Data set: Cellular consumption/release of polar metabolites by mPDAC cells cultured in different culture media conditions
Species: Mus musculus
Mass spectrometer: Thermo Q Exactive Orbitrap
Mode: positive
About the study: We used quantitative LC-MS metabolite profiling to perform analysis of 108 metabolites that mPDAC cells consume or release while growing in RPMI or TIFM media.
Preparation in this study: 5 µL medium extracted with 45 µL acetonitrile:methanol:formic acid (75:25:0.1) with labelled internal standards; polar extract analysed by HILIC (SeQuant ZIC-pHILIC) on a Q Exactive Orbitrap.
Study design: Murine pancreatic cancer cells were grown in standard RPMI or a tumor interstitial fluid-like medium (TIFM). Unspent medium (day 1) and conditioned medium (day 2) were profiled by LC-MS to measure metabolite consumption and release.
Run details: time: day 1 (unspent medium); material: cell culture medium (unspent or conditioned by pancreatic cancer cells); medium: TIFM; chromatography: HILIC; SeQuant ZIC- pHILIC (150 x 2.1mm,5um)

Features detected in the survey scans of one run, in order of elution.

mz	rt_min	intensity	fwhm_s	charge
79.510	1.88	5.0e5	29	-
91.297	1.88	4.7e5	17	-
925.742	1.88	4.6e5	14	-
70.925	1.88	4.6e5	15	-
88.631	1.88	4.3e5	8	-
75.607	1.88	4.2e5	11	-
617.627	1.88	3.9e5	11	-
264.963	1.88	3.7e5	22	-
271.362	1.88	3.6e5	20	-
173.116	1.88	3.5e5	10	-
87.298	1.88	3.5e5	13	-
411.563	1.88	3.3e5	14	-
287.220	1.88	3.3e5	22	-
70.494	1.88	3.2e5	12	-
206.678	1.88	3.1e5	12	-
98.002	1.88	3.1e5	13	-
211.765	1.88	3.1e5	24	-
81.207	1.88	3.0e5	14	-
146.713	1.88	3.0e5	17	-
566.674	1.88	2.9e5	7	-
115.618	1.88	2.8e5	7	-
86.850	1.88	2.4e5	13	-
786.600	1.90	9.9e5	20	1
91.745	1.90	8.1e5	14	-
854.741	1.90	7.4e5	15	-
858.771	1.90	7.4e5	14	-
458.422	1.90	7.4e5	13	-
526.433	1.90	7.1e5	19	-
793.663	1.90	7.0e5	19	-
838.630	1.90	6.2e5	15	-
814.689	1.90	6.2e5	17	-
648.466	1.90	6.1e5	15	-
523.461	1.90	5.9e5	16	-
424.364	1.90	5.8e5	12	-
250.889	1.90	4.3e5	22	-
168.776	1.90	4.1e5	24	-
188.446	1.90	4.1e5	20	-
384.583	1.90	4.1e5	8	-
206.319	1.90	4.1e5	8	-
797.631	1.90	4.0e5	19	-
